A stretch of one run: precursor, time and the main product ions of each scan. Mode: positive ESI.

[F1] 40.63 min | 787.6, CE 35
282.3 63
376.0 160
392.2 98
409.3 53
449.2 40
457.1 89
465.9 126
471.5 148
504.6 271
506.6 76
522.0 56
553.3 275
595.2 103
603.4 53
609.7 386
612.8 63
614.4 321
616.3 60
624.7 92
628.4 200
644.3 113
645.4 248
646.4 999
658.8 52
727.3 80
738.7 152
740.9 76
742.3 95
749.3 65
754.2 302
755.2 40
770.1 128

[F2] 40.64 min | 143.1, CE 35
122.2 70
122.8 58
125.2 999

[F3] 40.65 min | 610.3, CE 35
195.2 151
196.2 54
236.3 57
237.3 49
365.2 96
366.3 149
368.2 68
369.3 79
397.2 597
398.3 999
436.2 100
437.2 89
448.2 545
449.2 989
577.3 52
578.3 362
592.3 42
593.2 43

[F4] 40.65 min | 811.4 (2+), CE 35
666.2 135
667.0 46
680.1 478
680.9 137
722.7 126
723.5 42
727.7 47
736.3 217
737.0 999
788.6 183
793.9 71
1065.4 72
1066.5 79
1164.5 92
1165.6 177
1166.6 43
1221.5 45
1222.5 64

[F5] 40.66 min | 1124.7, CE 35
995.6 67
1066.6 999
1106.6 241

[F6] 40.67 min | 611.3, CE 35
195.1 176
196.2 107
236.2 71
237.3 61
365.3 70
366.3 117
367.3 85
368.2 68
369.1 98
370.2 72
397.2 339
398.2 685
399.2 783
436.2 59
437.1 115
438.2 130
448.2 246
449.3 851
450.3 999
578.4 110
579.2 439
593.3 59

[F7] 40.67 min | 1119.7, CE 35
344.0 271
764.4 483
794.1 571
796.9 240
993.5 999
1033.8 251
1059.5 404
1061.5 261

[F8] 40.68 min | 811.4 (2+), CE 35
665.8 102
666.6 152
680.1 817
680.9 125
722.6 244
723.5 49
727.7 68
728.5 43
736.3 821
737.0 999
788.1 274
788.9 75
793.6 145
801.6 52
994.4 59
995.4 43
1065.4 112
1066.5 71
1164.5 222
1165.5 179
1221.5 101
1222.5 68

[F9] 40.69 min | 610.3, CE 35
195.1 188
196.2 61
236.2 69
365.4 67
366.2 104
368.3 90
369.3 87
397.2 524
398.2 999
436.2 71
437.3 100
448.2 589
449.2 917
577.6 58
578.4 299

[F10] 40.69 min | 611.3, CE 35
195.1 142
196.1 92
236.2 57
237.2 65
365.1 66
366.2 114
367.2 121
368.2 60
369.2 72
370.1 67
397.2 370
398.3 747
399.3 868
436.3 57
437.1 69
438.2 128
448.3 250
449.2 611
450.2 999
578.4 75
579.3 467
593.1 61
594.1 41

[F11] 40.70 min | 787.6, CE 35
277.3 99
308.4 100
314.6 71
355.2 165
396.3 119
432.4 62
438.2 92
462.4 211
475.3 138
503.5 192
505.5 150
506.5 155
523.2 72
524.6 80
525.5 81
533.4 173
558.5 121
599.4 164
614.2 478
614.8 161
625.4 109
638.9 142
644.7 171
645.6 126
646.4 999
647.9 196
659.3 368
661.7 344
667.8 218
737.6 164
749.2 131
751.6 62
753.2 78
754.3 153
755.3 535
769.4 110

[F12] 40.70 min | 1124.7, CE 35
995.7 64
1066.6 999
1106.7 245

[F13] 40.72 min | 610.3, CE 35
195.2 181
196.2 50
236.2 91
365.2 73
366.2 122
368.3 81
369.3 114
397.2 673
398.2 999
435.4 49
436.2 87
437.2 115
448.2 743
449.2 928
577.2 89
578.2 322
592.2 51

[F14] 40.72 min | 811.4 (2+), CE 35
665.9 54
666.6 100
680.2 410
680.9 108
722.8 99
728.2 40
736.9 999
737.9 51
788.4 213
793.6 76
1066.4 43
1164.6 81
1165.6 105
1166.5 44
1222.6 58

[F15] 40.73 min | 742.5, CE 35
601.4 999

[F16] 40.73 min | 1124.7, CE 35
995.6 60
1065.9 126
1066.6 999
1096.7 41
1106.7 239

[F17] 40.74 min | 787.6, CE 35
243.1 211
268.1 163
297.0 77
431.5 106
436.9 241
458.3 106
460.2 248
464.2 93
478.7 98
502.2 44
504.3 248
505.3 434
522.4 48
524.3 65
554.1 668
577.7 419
595.5 185
611.1 44
614.3 289
625.4 102
644.3 248
645.9 458
646.6 999
668.8 703
670.9 189
695.1 152
736.7 201
743.3 102
751.4 73
755.4 462
769.6 88

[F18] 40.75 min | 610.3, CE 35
195.1 158
196.1 85
236.2 70
365.2 86
366.2 150
368.2 69
369.2 75
397.2 661
398.2 891
436.1 104
437.2 120
448.2 682
449.2 999
577.5 109
578.3 322

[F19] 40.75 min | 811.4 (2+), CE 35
666.2 173
667.0 60
680.2 528
680.9 206
722.8 165
723.6 69
728.1 85
736.8 999
737.6 343
788.4 239
789.0 90
793.6 90
1065.5 48
1066.5 70
1164.5 119
1165.5 203
1166.6 70
1222.5 83

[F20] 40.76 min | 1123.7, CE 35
995.7 54
1066.5 999
1106.6 226

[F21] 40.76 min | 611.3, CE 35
195.1 118
196.3 73
236.2 59
237.2 59
365.3 75
366.3 91
367.2 111
368.2 41
369.1 88
370.2 63
397.2 420
398.2 623
399.2 863
436.3 41
437.2 97
438.2 118
448.2 189
449.2 688
450.2 999
578.4 85
579.2 350
593.3 52
594.3 46

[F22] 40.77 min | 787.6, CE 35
240.3 75
277.2 146
279.4 112
336.5 139
369.2 128
392.4 109
411.3 120
422.5 496
444.0 176
461.5 166
478.4 169
479.3 53
502.4 412
503.6 135
504.4 526
507.5 278
522.4 86
523.1 86
525.3 575
525.9 72
553.8 834
573.5 131
604.4 68
607.2 165
612.0 245
613.3 75
614.2 64
646.2 408
727.9 240
737.0 416
741.1 342
741.8 66
754.6 292
755.4 999
769.4 671
771.8 101

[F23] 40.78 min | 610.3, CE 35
195.1 144
196.1 65
236.2 80
365.2 80
366.2 105
368.3 56
369.3 68
397.2 420
398.2 946
436.2 59
437.2 135
448.2 442
449.2 999
578.3 301

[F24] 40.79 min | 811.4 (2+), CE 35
665.9 76
666.7 142
679.9 184
680.5 551
722.8 147
727.7 47
728.4 68
736.7 999
737.4 437
788.5 283
793.6 113
802.1 45
1065.3 48
1066.4 61
1164.7 120
1165.5 177
1166.5 77
1221.6 42
1222.5 104

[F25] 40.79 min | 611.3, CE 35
195.1 114
196.2 79
236.2 40
237.2 62
365.2 50
366.2 99
367.2 116
368.2 64
369.2 59
370.2 86
397.2 388
398.2 652
399.2 817
436.2 44
437.2 99
438.2 116
448.2 211
449.2 747
450.2 999
578.3 68
579.2 402
593.2 58
594.2 60

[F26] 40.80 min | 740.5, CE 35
601.4 999

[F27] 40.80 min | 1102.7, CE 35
339.2 41
373.0 54
485.1 241
486.1 379
487.3 50
504.2 76
505.2 58
607.4 92
608.5 102
632.3 40
633.3 114
647.2 238
648.2 398
665.2 895
666.3 999
746.2 61
859.2 49
892.3 92
893.3 58
970.3 44
971.4 205
989.8 52
1044.3 233
1068.9 42
1074.5 67
1084.6 552

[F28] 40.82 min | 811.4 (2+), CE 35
666.2 154
680.3 482
681.0 178
722.8 150
723.4 68
728.0 82
736.4 242
737.1 999
737.9 52
788.3 140
788.9 62
793.6 94
1065.5 43
1066.4 75
1164.6 98
1165.6 148
1166.6 69
1222.6 86

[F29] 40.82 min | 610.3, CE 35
195.2 169
196.2 42
236.1 95
365.2 122
366.2 86
368.2 92
369.3 62
397.2 896
398.3 681
436.2 129
437.1 107
448.2 999
449.2 729
577.3 156
578.3 263
592.3 55

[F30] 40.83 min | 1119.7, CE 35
715.0 917
994.6 999

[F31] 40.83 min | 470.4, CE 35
217.3 71
268.1 95
286.9 60
343.0 55
353.4 43
376.6 46
378.5 70
389.3 53
401.0 185
416.0 50
421.0 118
423.9 396
426.4 277
429.3 108
439.0 50
446.5 83
447.3 999
448.2 252
453.1 72
454.3 99
456.0 113
456.9 75

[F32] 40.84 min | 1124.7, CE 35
995.5 101
1038.6 48
1066.0 245
1066.6 999
1096.7 42
1106.6 288

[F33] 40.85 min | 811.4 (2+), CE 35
666.4 175
680.4 562
723.0 131
727.9 47
736.8 999
737.5 256
788.5 200
793.6 102
1065.4 42
1066.4 70
1164.4 63
1165.5 167
1166.5 57
1221.7 45
1222.6 73

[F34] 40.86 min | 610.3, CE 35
195.2 184
196.2 51
236.3 72
237.3 57
365.2 86
366.2 135
368.3 98
369.3 86
397.2 699
398.3 987
436.2 95
437.2 135
448.2 738
449.2 999
578.3 348
592.2 55
593.3 45

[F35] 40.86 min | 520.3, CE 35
184.2 412
345.1 52
502.3 999

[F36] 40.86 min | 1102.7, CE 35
391.2 86
392.4 46
485.3 230
486.3 212
504.4 54
607.3 152
619.8 41
632.6 62
633.4 87
647.2 167
648.3 207
665.3 999
666.3 804
806.9 49
834.5 48
860.2 54
876.3 61
892.7 190
893.6 104
971.4 94
989.5 113
1043.8 51
1044.5 239
1074.5 64
1084.6 515

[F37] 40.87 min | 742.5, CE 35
601.5 999

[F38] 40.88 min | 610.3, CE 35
174.2 42
195.1 175
196.2 70
236.3 66
237.2 66
365.2 97
366.2 164
368.2 93
369.2 92
397.2 621
398.2 947
436.2 79
437.2 85
448.2 706
449.2 999
577.5 95
578.4 327

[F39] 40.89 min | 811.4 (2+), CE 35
666.1 169
680.1 558
681.0 102
722.4 59
723.0 107
727.7 47
736.6 999
737.4 208
787.7 79
788.5 162
793.2 64
794.0 48
1065.5 60
1066.5 51
1164.5 144
1165.5 122
1221.6 53
1222.5 60

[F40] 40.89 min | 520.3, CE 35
184.2 313
502.3 999

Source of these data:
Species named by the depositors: Spinacia oleracea
Acquired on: LTQ-FT (Thermo Fisher Scientific)
Sample: organism: Spinacia oleracea; tissue: leaf; cultivar: Nihon
Project: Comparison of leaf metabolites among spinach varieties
